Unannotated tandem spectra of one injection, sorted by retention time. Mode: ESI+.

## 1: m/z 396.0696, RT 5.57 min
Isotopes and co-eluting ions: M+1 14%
62.9862 = 8
132.0035 = 3
134.0180 = 100
155.9968 = 8
174.0081 = 30
176.0363 = 5
176.0494 = 3
223.9898 = 5
245.0413 = 3
265.0303 = 3
267.0335 = 8
285.0361 = 16
354.0432 = 3

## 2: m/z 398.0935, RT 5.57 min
134.0180 = 31
176.0401 = 100
286.9872 = 3
287.0634 = 8

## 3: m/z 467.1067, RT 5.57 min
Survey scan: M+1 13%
134.0196 = 100
245.0479 = 75
356.0768 = 54

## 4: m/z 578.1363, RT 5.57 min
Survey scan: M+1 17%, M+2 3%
134.0147 = 15
245.0523 = 23
356.0741 = 100
467.1183 = 2

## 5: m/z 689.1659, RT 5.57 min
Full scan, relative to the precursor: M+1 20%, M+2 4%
134.0163 = 3
245.0457 = 3
356.0847 = 100
467.1001 = 25
578.1320 = 27
689.1591 = 5

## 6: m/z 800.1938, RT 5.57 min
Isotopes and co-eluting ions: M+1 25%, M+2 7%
134.0196 = 3
245.0501 = 5
356.0847 = 52
398.1111 = 3
467.1031 = 20
578.1388 = 60
689.1000 = 3
689.1701 = 100

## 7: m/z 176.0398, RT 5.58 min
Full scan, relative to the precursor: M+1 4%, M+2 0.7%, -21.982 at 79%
62.9795 = 25
86.9928 = 100
134.0098 = 25
134.0195 = 50
134.0260 = 25
143.0002 = 25

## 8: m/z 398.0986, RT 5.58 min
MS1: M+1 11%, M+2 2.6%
134.0179 = 21
158.0251 = 2
176.0418 = 100
287.0633 = 6

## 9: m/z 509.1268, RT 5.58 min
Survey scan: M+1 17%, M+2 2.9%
134.0163 = 15
176.0400 = 68
245.0500 = 9
286.9775 = 3
287.0704 = 100
351.0036 = 3
356.0660 = 11
356.0845 = 9
398.0996 = 57
440.1251 = 3

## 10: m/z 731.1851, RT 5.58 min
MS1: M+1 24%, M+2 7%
134.0244 = 2
176.0325 = 4
245.0412 = 2
287.0752 = 10
329.0869 = 4
356.0766 = 19
398.1024 = 100
467.0968 = 10
467.1363 = 4
482.1585 = 2
509.1263 = 47
578.1520 = 4
620.1399 = 49
731.1779 = 9

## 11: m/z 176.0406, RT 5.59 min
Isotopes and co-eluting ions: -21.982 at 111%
62.9850 = 60
86.9861 = 20
86.9940 = 100
134.0178 = 40
142.9950 = 20
143.0085 = 60

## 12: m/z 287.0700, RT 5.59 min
62.9850 = 4
86.9901 = 10
134.0194 = 100
136.0459 = 3
143.0001 = 2
158.0250 = 17
176.0379 = 72

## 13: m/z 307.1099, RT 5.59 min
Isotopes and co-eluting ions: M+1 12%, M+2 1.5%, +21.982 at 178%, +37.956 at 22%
62.9794 = 3
86.9927 = 12
134.0178 = 100
136.0409 = 3
136.0508 = 7
143.0034 = 2
158.0303 = 20
176.0379 = 92

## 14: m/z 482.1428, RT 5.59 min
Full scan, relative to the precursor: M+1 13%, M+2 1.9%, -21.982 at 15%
134.0178 = 7
176.0379 = 91
287.0725 = 4
309.0437 = 3
311.0851 = 4
329.0942 = 100
482.1457 = 3

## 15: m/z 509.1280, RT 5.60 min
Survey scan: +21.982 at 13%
134.0178 = 10
176.0379 = 52
245.0387 = 6
286.1780 = 3
287.0701 = 100
329.0840 = 5
356.0763 = 11
380.0889 = 3
398.0937 = 57

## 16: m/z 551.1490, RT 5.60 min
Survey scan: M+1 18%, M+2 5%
134.0210 = 5
176.0379 = 26
245.0564 = 4
285.0357 = 4
287.0701 = 15
329.0942 = 100
351.0086 = 3
356.0789 = 6
356.0975 = 3
396.0719 = 4
398.0965 = 9
440.1188 = 33

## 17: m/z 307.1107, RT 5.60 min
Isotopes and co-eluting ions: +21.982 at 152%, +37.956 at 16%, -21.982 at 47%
86.9927 = 14
134.0210 = 92
136.0508 = 7
143.0101 = 2
158.0232 = 19
176.0379 = 100

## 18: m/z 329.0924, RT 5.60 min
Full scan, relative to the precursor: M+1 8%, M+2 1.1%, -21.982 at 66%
86.9914 = 4
134.0178 = 59
158.0285 = 12
176.0398 = 100

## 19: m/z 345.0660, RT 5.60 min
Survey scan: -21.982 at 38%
102.9617 = 3
134.0178 = 16
149.9830 = 13
149.9968 = 20
158.0267 = 5
158.0356 = 3
174.0023 = 5
174.0116 = 3
176.0361 = 25
176.0435 = 10
192.0164 = 100
192.1099 = 3

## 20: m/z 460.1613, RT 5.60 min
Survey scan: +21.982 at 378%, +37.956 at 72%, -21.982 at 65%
134.0129 = 4
176.0398 = 100
287.0677 = 3
329.0891 = 59

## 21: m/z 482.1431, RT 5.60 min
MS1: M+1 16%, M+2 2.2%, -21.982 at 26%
134.0194 = 3
154.0597 = 2
158.0303 = 2
176.0379 = 84
287.0677 = 2
329.0866 = 100

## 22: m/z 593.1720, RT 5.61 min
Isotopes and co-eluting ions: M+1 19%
134.0162 = 2
176.0398 = 14
287.0701 = 6
287.0916 = 2
328.0728 = 4
329.0917 = 100
345.0525 = 2
393.0128 = 2
393.0295 = 4
393.0490 = 2
398.0853 = 2
398.0965 = 2
420.0759 = 9
440.0864 = 2
440.1159 = 16
482.1426 = 59
531.0996 = 2

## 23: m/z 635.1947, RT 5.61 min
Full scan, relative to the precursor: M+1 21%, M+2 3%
176.0379 = 13
329.0917 = 100
440.1159 = 2
440.1365 = 3
482.1364 = 96

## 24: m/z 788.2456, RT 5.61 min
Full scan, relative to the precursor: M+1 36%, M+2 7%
329.0891 = 9
482.1457 = 100
635.2000 = 9
788.2425 = 15

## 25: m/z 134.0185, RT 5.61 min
43.0313 = 28
44.0522 = 100
45.0567 = 14
89.0559 = 14
92.0592 = 14

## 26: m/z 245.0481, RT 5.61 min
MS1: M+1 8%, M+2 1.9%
90.0599 = 3
134.0177 = 100

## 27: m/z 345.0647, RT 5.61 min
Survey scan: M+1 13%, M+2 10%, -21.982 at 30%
86.9926 = 4
90.0559 = 15
90.0666 = 4
102.9602 = 4
104.9891 = 4
132.0743 = 39
134.0210 = 11
149.9933 = 19
158.0232 = 11
174.0060 = 7
176.0360 = 23
192.0105 = 100
192.0981 = 4
215.9884 = 4

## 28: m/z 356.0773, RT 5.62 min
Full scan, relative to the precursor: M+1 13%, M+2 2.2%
134.0194 = 100
245.0453 = 2

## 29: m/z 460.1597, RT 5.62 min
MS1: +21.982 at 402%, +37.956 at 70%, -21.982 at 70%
134.0194 = 8
176.0397 = 100
287.0677 = 2
329.0916 = 45

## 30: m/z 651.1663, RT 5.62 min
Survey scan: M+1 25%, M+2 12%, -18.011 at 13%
134.0177 = 2
176.0379 = 5
192.0183 = 19
303.0479 = 2
327.0478 = 2
329.0865 = 41
344.0013 = 2
344.0117 = 2
345.0576 = 100
440.0981 = 2
440.1334 = 2
482.1455 = 58
498.1169 = 36

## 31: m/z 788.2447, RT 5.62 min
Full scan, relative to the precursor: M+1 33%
329.0865 = 14
482.1424 = 100
635.1927 = 12

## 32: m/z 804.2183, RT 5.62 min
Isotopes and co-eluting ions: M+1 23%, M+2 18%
192.0085 = 4
329.0992 = 19
345.0655 = 18
456.0799 = 3
482.1301 = 49
498.1169 = 100
635.1396 = 3
635.1856 = 22
651.1760 = 21
762.2208 = 3
788.3014 = 3

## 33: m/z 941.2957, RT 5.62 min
329.0967 = 7
329.1094 = 4
482.1239 = 12
482.1640 = 5
635.1856 = 100
788.2383 = 15
899.3022 = 5
941.2894 = 36

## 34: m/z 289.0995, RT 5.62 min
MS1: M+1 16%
134.0096 = 66
134.0145 = 33
134.0307 = 17
136.0294 = 50
136.0507 = 100
154.0614 = 17
158.1168 = 33
176.0472 = 33

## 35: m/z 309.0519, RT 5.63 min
86.9992 = 67
112.9546 = 67
112.9680 = 67
132.0033 = 67
134.0145 = 100
134.0242 = 100
135.0119 = 67
135.0217 = 67
136.0130 = 33
155.9912 = 33
159.0263 = 33
176.0379 = 67
177.0255 = 33
177.0405 = 33
178.0291 = 33
178.0404 = 100
178.0516 = 100
198.0171 = 67
198.0289 = 100

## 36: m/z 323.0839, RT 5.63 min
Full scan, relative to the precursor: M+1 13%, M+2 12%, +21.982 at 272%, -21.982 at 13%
78.9552 = 13
102.9602 = 13
128.9472 = 13
149.9898 = 51
173.9985 = 13
192.0105 = 100

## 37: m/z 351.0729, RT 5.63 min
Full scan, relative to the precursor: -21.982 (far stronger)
104.9877 = 40
128.9568 = 100
132.0033 = 16
134.0226 = 32
136.0442 = 16
136.0507 = 16
154.0544 = 16
155.9983 = 8
176.0304 = 16
176.0379 = 32
186.9927 = 16
198.0151 = 32

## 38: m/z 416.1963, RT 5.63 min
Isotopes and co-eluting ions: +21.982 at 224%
136.0474 = 47
154.0579 = 100

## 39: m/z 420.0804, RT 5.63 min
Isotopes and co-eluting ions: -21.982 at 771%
131.9984 = 18
134.0112 = 37
136.0409 = 18
136.0589 = 18
154.0579 = 18
176.0379 = 37
178.0460 = 37
198.0269 = 100
292.0052 = 18
309.0411 = 18

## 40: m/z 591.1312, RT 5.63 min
134.0210 = 7
154.0457 = 3
154.0614 = 7
176.0379 = 17
245.0453 = 3
287.0677 = 34
287.0938 = 3
309.0362 = 3
311.0676 = 3
327.0376 = 3
329.0432 = 3
329.0890 = 100
334.0248 = 7
351.0137 = 3
351.0637 = 10
351.0927 = 10
356.0708 = 7
369.0717 = 7
398.0991 = 32
420.0758 = 7
420.0930 = 3
436.0657 = 3
440.1039 = 10
440.1157 = 10
444.0897 = 7
445.0556 = 3
462.0835 = 10
462.1107 = 17
482.1455 = 14
509.1574 = 3
556.1058 = 3
573.0941 = 3
573.1311 = 3
588.1072 = 3

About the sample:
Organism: Homo sapiens
Instrument: ABI Sciex 6600 TripleTOF
Material: Cultured cells
Strain: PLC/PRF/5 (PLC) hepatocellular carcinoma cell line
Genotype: circLARP2 knockout
Sample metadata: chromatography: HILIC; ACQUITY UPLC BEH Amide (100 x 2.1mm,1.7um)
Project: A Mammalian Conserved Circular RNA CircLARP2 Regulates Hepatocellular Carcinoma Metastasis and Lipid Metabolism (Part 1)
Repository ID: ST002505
